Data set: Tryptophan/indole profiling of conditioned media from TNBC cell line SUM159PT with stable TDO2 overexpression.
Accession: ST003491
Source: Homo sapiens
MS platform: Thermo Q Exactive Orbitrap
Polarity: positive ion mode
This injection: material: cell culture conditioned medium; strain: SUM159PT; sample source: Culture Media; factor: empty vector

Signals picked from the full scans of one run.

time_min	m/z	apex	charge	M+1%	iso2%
1.51	97.028	1.6e4	-	-	-
1.51	101.096	1.2e4	-	-	-
1.51	606.919	3.1e4	-	-	-
1.52	122.547	4.6e5	-	-	-
1.52	233.149	3.9e5	1	10	-
1.52	189.123	2.5e5	-	-	-
1.52	330.165	7.0e4	-	-	-
1.52	143.118	4.2e4	-	-	-
1.52	311.123	3.1e4	-	-	-
1.52	110.023	1.7e4	-	-	-
1.52	121.072	1.2e4	-	-	-
1.52	118.090	1.1e4	-	-	-
1.52	92.071	1.1e4	-	-	-
1.52	195.099	1.1e4	-	-	-
1.53	130.533	1.8e4	-	-	-
1.53	197.103	1.3e4	-	-	-
1.53	121.101	1.2e4	-	-	-
1.53	227.164	1.1e4	-	-	-
1.53	179.106	9.8e3	-	-	-
1.53	251.077	1.1e5	-	-	-
1.54	137.046	1.5e5	-	-	-
1.54	139.050	1.3e5	-	-	-
1.54	273.059	4.8e4	-	-	-
1.54	129.055	1.1e4	-	-	-
1.55	308.069	4.5e4	-	-	-
1.55	126.955	1.3e4	-	-	-
1.56	246.144	1.4e5	-	-	-
1.56	101.079	2.2e4	-	-	-
1.56	141.102	1.3e4	-	-	-
1.56	124.059	1.2e4	-	-	-
1.56	191.993	1.0e4	-	-	-
1.57	164.920	2.1e4	-	-	-
1.57	193.122	1.3e4	-	-	-
1.57	159.962	1.3e4	-	-	-
1.57	110.060	1.2e4	-	-	-
1.57	271.226	1.1e4	-	-	-
1.57	201.008	1.1e4	-	-	-
1.57	110.016	1.1e4	-	-	-
1.58	110.522	1.1e5	-	-	-
1.58	204.967	2.5e4	-	-	-
1.58	185.153	1.9e4	-	-	-
1.58	150.128	1.5e4	-	-	-
1.58	111.044	1.2e4	-	-	-
1.59	261.144	1.2e5	-	-	-
1.59	243.134	5.9e4	-	-	-
1.59	316.150	2.7e4	-	-	-
1.59	102.030	1.9e4	-	-	-
1.59	127.967	1.8e4	-	-	-
1.59	118.082	1.3e4	-	-	-
1.59	234.079	5.8e4	-	-	-
1.59	159.965	1.6e4	-	-	-
1.59	152.047	1.4e4	-	-	-
1.59	79.021	1.2e4	-	-	-
1.60	247.128	1.9e5	1	13	-
1.60	115.039	3.5e4	-	-	-
1.60	90.091	1.9e4	-	-	-
1.60	184.961	1.5e4	-	-	-
1.60	185.023	1.1e4	-	-	-
1.60	91.524	1.1e4	-	-	-
1.61	139.050	1.9e5	1	7	-
1.61	266.966	1.1e5	-	-	-
1.61	260.160	4.8e4	-	-	-
1.61	215.016	1.8e4	-	-	-
1.61	121.040	7.5e4	-	-	-
1.61	142.939	1.9e4	-	-	-
1.63	182.081	1.1e5	-	-	-
1.63	165.055	3.0e4	-	-	-
1.63	129.052	1.9e4	-	-	-
1.64	194.118	4.1e5	-	-	-
1.64	240.180	2.6e5	-	-	-
1.64	212.149	1.3e5	-	-	-
1.64	281.149	8.5e4	-	-	-
1.64	116.972	5.9e4	-	-	-
1.64	210.112	2.4e4	-	-	-
1.64	156.138	1.8e4	-	-	-
1.64	196.448	4.7e5	-	-	-
1.64	202.107	3.6e5	-	-	-
1.64	227.102	2.9e5	-	-	-
1.64	184.097	1.5e5	-	-	-
1.64	108.517	1.4e5	-	-	-
1.64	109.515	6.4e4	-	-	-
1.64	99.014	5.8e4	-	-	-
1.64	221.116	4.0e4	-	-	-
1.64	129.102	3.8e4	-	-	-
1.64	118.967	2.6e4	-	-	-
1.64	137.096	2.4e4	-	-	-
1.64	118.122	1.7e4	-	-	-
1.65	231.084	4.0e5	-	-	-
1.65	86.096	2.1e5	-	-	-
1.65	173.078	2.1e5	-	-	-
1.65	203.139	1.9e5	-	-	-
1.65	151.097	1.3e5	-	-	-
1.65	243.183	8.3e4	-	-	-
1.65	208.133	7.3e4	-	-	-
1.65	116.962	3.2e4	-	-	-
1.65	199.133	1.8e4	-	-	-
1.65	166.991	1.4e4	-	-	-
1.66	143.118	1.1e5	-	-	-
1.66	181.072	1.7e5	-	-	-
1.66	229.629	9.4e4	-	-	-
1.66	100.112	7.7e4	-	-	-
1.67	120.081	5.3e5	1	8	-
1.67	243.134	4.7e5	-	-	-
1.67	130.050	4.6e5	-	-	-
1.67	148.051	4.0e5	-	-	-
1.67	148.060	3.4e5	-	-	-
1.67	136.062	3.1e5	-	-	-
1.67	313.104	2.6e5	-	-	-
1.67	153.139	2.5e5	-	-	-
1.67	209.092	1.2e5	-	-	-
1.67	126.972	1.2e5	-	-	-
1.67	219.134	1.0e5	-	-	-
1.67	192.138	9.4e4	-	-	-
1.67	211.131	7.1e4	-	-	-
1.67	101.509	5.4e4	-	-	-
1.67	224.128	4.2e4	-	-	-
1.67	284.206	5.4e5	-	-	-
1.67	100.510	4.3e5	-	-	-
1.67	280.129	3.8e5	-	-	-
1.67	253.118	1.6e5	-	-	-
1.67	98.014	1.6e5	-	-	-
1.67	152.128	1.5e5	-	-	-
1.67	117.091	1.5e5	-	-	-
1.67	316.196	1.3e5	-	-	-
1.67	133.975	7.4e4	-	-	-
1.67	122.096	5.9e4	-	-	-
1.67	180.159	5.7e4	-	-	-
1.67	143.959	4.4e4	-	-	-
1.68	170.060	4.5e5	-	-	-
1.68	275.109	3.8e5	-	-	-
1.68	295.128	3.5e5	1	20	-
1.68	253.128	3.1e5	-	-	-
1.68	267.133	3.1e5	-	-	-
1.68	130.065	3.0e5	-	-	-
1.68	203.091	2.7e5	-	-	-
1.68	270.154	2.5e5	-	-	-
1.68	143.073	2.4e5	-	-	-
1.68	112.520	1.7e5	-	-	-
1.68	243.084	1.4e5	-	-	-
1.68	237.123	1.3e5	-	-	-
1.68	176.074	8.1e4	-	-	-
1.68	222.149	7.9e4	-	-	-
1.68	72.081	7.5e4	-	-	-
1.68	127.075	6.4e4	-	-	-
1.68	357.212	5.8e4	-	-	-
1.68	292.129	4.9e5	-	-	-
1.68	245.136	1.7e5	-	-	-
1.68	136.112	1.3e5	-	-	-
1.68	115.075	1.2e5	-	-	-
1.68	241.104	9.5e4	-	-	-
1.68	101.060	8.7e4	-	-	-
1.68	333.155	6.2e4	-	-	-
1.68	129.055	5.5e4	-	-	-
1.68	112.517	3.8e4	-	-	-
1.68	100.957	2.7e4	-	-	-
1.69	314.180	4.7e5	-	-	-
1.69	212.143	4.6e5	-	-	-
1.69	184.985	4.5e5	-	-	-
1.69	197.128	4.2e5	-	-	-
1.69	88.076	3.5e5	-	-	-
1.69	265.154	3.0e5	-	-	-
1.69	171.149	2.7e5	-	-	-
1.69	158.097	2.3e5	-	-	-
1.69	117.959	2.3e5	-	-	-
1.69	143.107	1.4e5	-	-	-
1.69	334.139	1.1e5	-	-	-
1.69	112.967	7.5e4	-	-	-
1.69	85.065	7.3e4	-	-	-
1.69	140.996	6.8e4	-	-	-
1.69	149.096	5.5e4	-	-	-
1.69	82.022	3.8e4	-	-	-
1.69	142.991	3.1e4	-	-	-
1.69	91.006	3.1e4	-	-	-
1.70	334.222	5.8e5	-	-	-
1.70	225.109	2.6e5	-	-	-
1.70	174.113	2.3e5	-	-	-
1.70	193.013	2.0e5	-	-	-
1.70	167.107	1.9e5	-	-	-
1.70	329.149	1.8e5	-	-	-
1.70	169.977	1.1e5	-	-	-
1.70	201.110	1.1e5	-	-	-
1.70	183.099	9.5e4	-	-	-
1.70	209.138	8.8e4	-	-	-
1.70	211.094	8.2e4	-	-	-
1.70	111.541	7.7e4	-	-	-
1.70	99.014	7.4e4	-	-	-
1.70	140.986	5.2e4	-	-	-
1.70	79.042	5.0e4	-	-	-
1.70	176.952	4.4e4	-	-	-
1.70	119.957	3.7e4	-	-	-
1.70	135.102	5.6e5	-	-	-
1.70	80.049	4.8e5	-	-	-
1.70	402.233	2.6e5	-	-	-
1.70	155.154	2.5e5	-	-	-
1.70	190.050	2.0e5	-	-	-
1.70	304.211	1.5e5	-	-	-
1.70	89.060	1.2e5	-	-	-
1.70	104.030	9.4e4	-	-	-
1.70	156.102	8.4e4	-	-	-
1.70	119.014	4.0e4	-	-	-
